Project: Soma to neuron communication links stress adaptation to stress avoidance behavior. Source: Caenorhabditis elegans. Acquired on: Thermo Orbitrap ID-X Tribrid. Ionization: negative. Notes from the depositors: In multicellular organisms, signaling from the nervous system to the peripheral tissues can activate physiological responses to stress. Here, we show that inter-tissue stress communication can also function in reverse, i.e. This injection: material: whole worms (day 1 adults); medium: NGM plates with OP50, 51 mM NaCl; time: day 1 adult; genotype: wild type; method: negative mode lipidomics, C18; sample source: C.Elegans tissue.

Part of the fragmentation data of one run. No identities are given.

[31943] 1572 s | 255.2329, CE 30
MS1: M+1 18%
181.1810:1 255.2329:100

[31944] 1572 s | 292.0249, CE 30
59.0139:86 61.9883:100 230.7552:44 236.8415:31 248.2033:94

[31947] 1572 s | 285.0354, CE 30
59.0137:12 86.0818:5 121.0293:100 141.0165:7 203.0326:22

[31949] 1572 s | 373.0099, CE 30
52.8994:25 59.0138:36 61.9884:94 118.8438:22 127.0012:100 141.0166:49 143.9910:30

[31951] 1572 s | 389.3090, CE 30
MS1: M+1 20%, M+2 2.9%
59.0139:100 143.9913:8

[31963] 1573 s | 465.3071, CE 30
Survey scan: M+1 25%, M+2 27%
59.0138:100 61.9884:18 96.9355:18 405.2853:35

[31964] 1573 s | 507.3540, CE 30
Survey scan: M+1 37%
59.0139:100 98.1052:35 132.9537:29 211.8138:30 446.5413:31 447.3280:48

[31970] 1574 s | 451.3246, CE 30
61.9885:15 121.0294:100 146.9661:16 206.0068:13

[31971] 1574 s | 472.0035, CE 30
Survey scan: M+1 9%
52.4118:11 58.5224:11 61.9884:39 83.1593:10 92.7799:13 143.9913:100 156.1291:10

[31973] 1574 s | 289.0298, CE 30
59.0138:100 60.0173:10 203.9746:4 204.9746:12 228.9746:18

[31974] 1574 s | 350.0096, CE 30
56.0416:23 59.0139:77 61.9885:31 121.0296:100

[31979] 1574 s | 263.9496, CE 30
53.3527:70 64.6770:100 79.3143:70 130.1900:87 151.1725:70 174.4874:69 235.4168:70

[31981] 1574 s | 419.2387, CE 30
59.0140:70 141.0167:65 182.8335:44 255.2332:100 337.2355:97

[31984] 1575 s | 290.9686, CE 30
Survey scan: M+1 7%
59.0138:19 61.9883:100 127.0012:23 141.0168:12

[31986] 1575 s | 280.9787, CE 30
90.0161:16 113.0020:15 116.9722:100

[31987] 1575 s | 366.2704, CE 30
61.9884:21 119.9471:49 121.0290:100 141.0166:18 141.9107:16 178.9139:13 180.8974:12 203.0332:43 284.2686:48

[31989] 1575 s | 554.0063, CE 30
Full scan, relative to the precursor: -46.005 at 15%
61.9884:38 143.9919:100 190.8544:23 414.3456:26

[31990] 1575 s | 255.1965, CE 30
173.0457:100

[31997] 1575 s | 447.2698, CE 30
59.0139:37 61.0027:24 65.9976:23 118.9701:41 119.9478:39 141.0172:33 164.8917:28 283.2644:100 343.9782:29 365.2693:75

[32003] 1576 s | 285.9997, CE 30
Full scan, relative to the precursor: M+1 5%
59.0138:100 122.0328:22 225.9785:15

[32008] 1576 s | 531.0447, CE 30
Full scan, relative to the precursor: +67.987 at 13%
59.0139:29 121.0296:39 141.0166:26 142.9090:26 203.0317:100 215.2633:20 484.5859:22

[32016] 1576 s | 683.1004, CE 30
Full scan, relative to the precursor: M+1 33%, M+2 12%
108.1446:97 329.6822:100 459.2435:99 504.7768:98

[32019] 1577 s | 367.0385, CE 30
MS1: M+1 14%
59.0138:8 121.0294:100 141.0168:14 203.0325:53 284.2679:13 308.9697:6

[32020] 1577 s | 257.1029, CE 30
94.9589:100

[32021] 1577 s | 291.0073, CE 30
59.0137:24 61.9882:100 127.0011:48 208.2121:8

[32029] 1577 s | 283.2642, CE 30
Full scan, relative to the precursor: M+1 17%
118.9694:1 283.2643:100

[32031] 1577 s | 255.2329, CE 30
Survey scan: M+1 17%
94.0989:1 173.0455:2 231.1150:1 255.2328:100

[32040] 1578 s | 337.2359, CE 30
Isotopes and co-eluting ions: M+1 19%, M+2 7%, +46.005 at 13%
59.0137:19 173.0463:17 246.9518:16 255.2024:18 255.2326:100

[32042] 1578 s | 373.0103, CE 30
59.0137:89 61.9885:42 127.0013:100 141.0163:82 160.0229:21 213.8231:18 264.3125:17 358.3531:18

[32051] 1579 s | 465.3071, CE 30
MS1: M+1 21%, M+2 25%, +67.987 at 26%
59.0139:100 86.1923:19 121.7268:17 186.2565:17 222.0393:17 405.2917:21

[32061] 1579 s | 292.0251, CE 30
59.0137:100 85.3162:34 101.7403:38 224.2775:40 248.2025:84

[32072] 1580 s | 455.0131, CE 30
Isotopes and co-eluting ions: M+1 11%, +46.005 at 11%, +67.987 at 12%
59.0140:17 61.9883:11 83.8804:11 121.0279:11 127.0011:85 141.0171:100 209.0057:15 274.2794:13 378.8094:13

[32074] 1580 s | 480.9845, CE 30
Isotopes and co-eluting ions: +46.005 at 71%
59.0140:12 110.8856:8 141.0167:48 171.9553:7 176.2125:7 216.0197:8 235.9739:100 300.7134:7

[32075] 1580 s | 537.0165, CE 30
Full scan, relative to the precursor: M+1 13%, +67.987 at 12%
61.9884:14 127.0010:88 141.0170:100 223.0199:18 319.3167:10

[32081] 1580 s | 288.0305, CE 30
59.0139:100 203.9730:16 227.9731:17 228.9805:4

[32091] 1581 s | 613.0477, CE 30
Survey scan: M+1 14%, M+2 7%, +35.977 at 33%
141.0170:46 158.9758:22 203.0326:100 332.0009:10 354.7988:13 563.7736:13

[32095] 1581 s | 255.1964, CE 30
173.0455:87 255.1995:100

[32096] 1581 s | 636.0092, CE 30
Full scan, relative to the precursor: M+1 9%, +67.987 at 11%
100.9335:9 141.0168:15 143.9914:100 454.9614:9

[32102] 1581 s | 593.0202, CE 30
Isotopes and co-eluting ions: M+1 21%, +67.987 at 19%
100.9335:8 104.1389:6 141.0167:100 158.9764:9 183.0048:51 265.0076:69 347.0103:25 418.7027:6 505.0526:7

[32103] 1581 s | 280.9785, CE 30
71.4850:29 116.9721:100 225.3676:37 265.2503:39 271.4158:40

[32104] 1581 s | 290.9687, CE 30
59.0139:42 61.9883:27 127.0011:100 141.0162:57 168.0858:8

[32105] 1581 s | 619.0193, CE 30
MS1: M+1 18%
100.9337:12 127.0011:68 141.0167:100 158.9760:20 209.0046:18 223.0210:22 291.0077:15

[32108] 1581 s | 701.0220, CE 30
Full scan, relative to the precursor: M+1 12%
127.0014:55 130.1430:18 141.0168:100 158.9749:27 209.0045:20 223.0209:41 291.0074:29 333.7879:20 422.7718:23

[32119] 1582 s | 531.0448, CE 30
100.9338:23 121.0296:45 141.0168:47 203.0322:100 409.8731:16

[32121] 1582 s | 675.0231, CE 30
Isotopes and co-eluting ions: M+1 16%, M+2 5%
100.9340:10 141.0168:100 158.9759:7 183.0051:61 223.0207:17 265.0078:95 265.0406:8 347.0109:50 382.7663:5 541.7000:5

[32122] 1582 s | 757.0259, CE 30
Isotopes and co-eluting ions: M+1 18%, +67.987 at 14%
100.9334:5 141.0167:77 183.0050:53 213.8443:6 223.0208:18 265.0077:100 265.0397:7 305.0246:8 347.0110:94 429.0133:8

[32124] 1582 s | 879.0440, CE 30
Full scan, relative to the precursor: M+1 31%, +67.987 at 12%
104.9294:8 141.0168:100 223.0205:34 305.0224:42 387.0254:19

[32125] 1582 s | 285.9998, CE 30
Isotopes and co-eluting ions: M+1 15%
51.9705:30 59.0139:100 122.0325:38 194.0328:28 204.0372:26

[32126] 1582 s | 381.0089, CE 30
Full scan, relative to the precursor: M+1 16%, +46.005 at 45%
68.9729:12 121.0295:14 125.0401:11 217.0036:100

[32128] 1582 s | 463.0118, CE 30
59.0137:25 87.0089:12 217.0031:100

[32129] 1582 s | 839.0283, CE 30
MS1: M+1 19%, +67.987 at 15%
141.0168:71 164.8198:7 183.0046:43 223.0206:20 265.0080:79 265.0402:7 347.0098:100 429.0147:17 472.7319:7 759.6529:9

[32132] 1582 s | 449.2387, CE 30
50.0080:23 59.0140:27 121.0295:69 141.0170:47 203.0331:100 203.2476:27

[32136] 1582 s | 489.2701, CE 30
59.0139:100 72.0949:50 87.0089:82 94.1227:44 100.9341:87 141.0169:95 243.0151:71 418.3643:67

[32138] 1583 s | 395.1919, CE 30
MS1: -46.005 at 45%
57.9943:95 88.0127:90 94.9202:92 119.0503:100 134.0948:87

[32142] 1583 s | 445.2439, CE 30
59.0139:62 100.9338:51 116.9727:100 141.0172:32 143.0721:30 254.3005:28

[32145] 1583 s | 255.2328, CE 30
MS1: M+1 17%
57.0415:1 74.9774:1 77.9837:1 173.0450:2 179.0368:1 255.2327:100

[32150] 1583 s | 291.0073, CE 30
59.0138:47 61.9883:46 120.8939:18 120.9766:20 124.9761:17 127.0006:100 128.9850:17 141.0168:43 181.0908:20 243.7353:17

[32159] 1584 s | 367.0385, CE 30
101.9860:31 121.0296:99 167.1505:37 203.0332:100 274.9600:36

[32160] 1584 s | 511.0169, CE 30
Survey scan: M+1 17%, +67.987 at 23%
61.9885:14 123.9567:8 141.0170:100 183.0048:67 265.0083:32 319.9354:7 460.4889:7

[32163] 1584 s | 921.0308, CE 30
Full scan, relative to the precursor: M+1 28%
141.0181:100 190.9995:88 247.3565:86 262.6240:95

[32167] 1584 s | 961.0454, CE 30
141.0175:97 289.2428:97 306.3426:100 322.2740:99 405.3001:76

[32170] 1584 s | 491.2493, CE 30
59.0139:100 82.0070:47 194.8062:48 195.1967:43 293.1113:42 378.9182:48

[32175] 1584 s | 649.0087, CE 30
100.9335:67 141.0171:100 158.9759:54 302.1083:25 321.3159:30

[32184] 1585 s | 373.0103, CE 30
59.0139:100 68.9832:28 94.0505:25 127.0023:42 141.0175:55

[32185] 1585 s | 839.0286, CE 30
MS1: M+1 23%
96.9094:18 114.8539:21 141.0176:66 266.9823:24 306.9947:96 348.9852:38 430.9847:100 456.9355:23 512.9899:42 633.0801:20

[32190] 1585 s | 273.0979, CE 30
59.0139:100 61.9527:35 116.9281:38 213.0775:81 273.1000:82

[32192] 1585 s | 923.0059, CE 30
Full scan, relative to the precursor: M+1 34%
141.0173:100 141.8801:42 158.9756:47 306.9992:56 664.4696:46 836.3613:43

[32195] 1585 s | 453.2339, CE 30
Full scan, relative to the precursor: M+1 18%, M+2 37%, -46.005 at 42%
53.5092:93 53.6865:79 54.2218:92 83.0632:91 86.7870:75 445.8568:100

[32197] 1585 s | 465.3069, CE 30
59.0139:73 61.9883:100 79.7271:52 103.4979:50 124.2651:50 176.4864:54 405.2896:52

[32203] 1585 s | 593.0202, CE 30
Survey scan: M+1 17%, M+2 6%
142.1199:70 151.0968:60 158.9768:100 354.3529:78 400.6875:67

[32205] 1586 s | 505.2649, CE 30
65.3681:49 80.1296:50 86.9638:49 100.9334:100 170.9966:47

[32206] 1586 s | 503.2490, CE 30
59.0138:100 84.0383:81 133.1303:62 158.9763:80 180.2161:65

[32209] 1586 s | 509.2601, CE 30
59.0137:18 124.9524:15 141.0169:100 415.8561:16 449.1576:15

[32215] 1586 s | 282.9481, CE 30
59.0138:10 200.9448:100

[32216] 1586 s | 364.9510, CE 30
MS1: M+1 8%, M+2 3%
56.0106:6 200.9453:100 282.9480:22 283.2636:6

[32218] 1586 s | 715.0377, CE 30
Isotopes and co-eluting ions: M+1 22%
102.2541:20 110.7922:19 141.0173:100 425.2126:21

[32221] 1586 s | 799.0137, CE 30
141.0176:100 184.1309:72 414.8688:62 449.5345:80

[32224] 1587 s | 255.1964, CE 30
71.0662:19 73.9811:19 80.0795:18 172.9574:39 195.2486:20 255.2004:100

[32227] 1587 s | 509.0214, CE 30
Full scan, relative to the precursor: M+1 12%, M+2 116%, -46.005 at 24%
75.5145:24 80.5953:24 87.7163:23 141.0170:100 218.6555:22 287.9301:26 351.5517:24

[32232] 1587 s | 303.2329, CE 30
59.0139:100 87.0093:58 105.0891:47 128.1293:40 303.2358:61

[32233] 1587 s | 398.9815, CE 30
58.8997:42 59.0139:100 124.9259:38 160.0117:38 260.2148:38 278.9855:40 285.1460:40 285.7106:39 324.2856:38 370.0388:42

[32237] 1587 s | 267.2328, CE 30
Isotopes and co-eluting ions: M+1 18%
57.9729:8 59.8301:7 100.1978:9 234.8730:11 267.2330:100

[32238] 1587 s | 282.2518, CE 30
59.0138:7 93.8811:5 117.1533:4 151.8958:4 200.9450:100 262.9054:4 282.2520:62

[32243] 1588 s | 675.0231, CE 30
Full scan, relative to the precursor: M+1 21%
141.0169:100 183.0052:60 265.0091:84 347.0099:47 617.6138:60 650.0651:47

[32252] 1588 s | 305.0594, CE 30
59.0138:46 141.0168:100

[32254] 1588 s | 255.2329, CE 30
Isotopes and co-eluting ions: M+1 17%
87.0086:1 154.9473:1 172.9578:2 173.0457:1 238.8685:1 239.8691:1 255.2328:100

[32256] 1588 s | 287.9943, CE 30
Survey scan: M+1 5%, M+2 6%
56.0254:13 59.0139:100 121.0992:14 140.0953:12 164.0881:15

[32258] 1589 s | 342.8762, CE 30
51.9499:11 53.0527:15 59.0140:32 77.9765:14 129.1262:15 168.8929:12 218.2213:12 260.8733:100 268.7893:13

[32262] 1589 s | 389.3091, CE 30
59.0138:100 71.9304:12 145.0862:12 381.0466:15

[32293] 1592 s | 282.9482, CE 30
59.0138:18 83.0500:5 200.9449:100 201.0252:60

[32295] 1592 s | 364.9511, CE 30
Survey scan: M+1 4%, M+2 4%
59.0140:12 61.9885:11 183.8351:12 200.9445:100 201.0255:55 282.9489:29

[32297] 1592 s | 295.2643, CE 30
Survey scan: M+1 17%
210.0641:17 274.3225:13 295.2652:100

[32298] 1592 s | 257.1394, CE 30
107.9182:43 173.8479:49 238.8574:45 240.8700:57 257.1417:100

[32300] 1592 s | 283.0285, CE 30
59.0138:22 83.0501:4 200.9449:100 201.0253:76

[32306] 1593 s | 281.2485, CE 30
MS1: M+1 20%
116.9720:1 281.2486:100

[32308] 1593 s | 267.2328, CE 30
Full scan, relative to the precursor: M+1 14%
188.8720:7 224.8098:6 234.8740:11 236.9250:7 267.2331:100

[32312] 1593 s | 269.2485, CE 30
155.8434:18 237.8715:28 269.2486:100

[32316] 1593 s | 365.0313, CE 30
61.9884:11 141.0179:12 200.9444:100 201.0254:88 282.9495:19 306.6856:12

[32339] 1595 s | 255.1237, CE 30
254.8643:2 255.1221:2 255.2043:2 255.2329:100

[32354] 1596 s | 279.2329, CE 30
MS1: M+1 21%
59.4801:8 279.2324:100
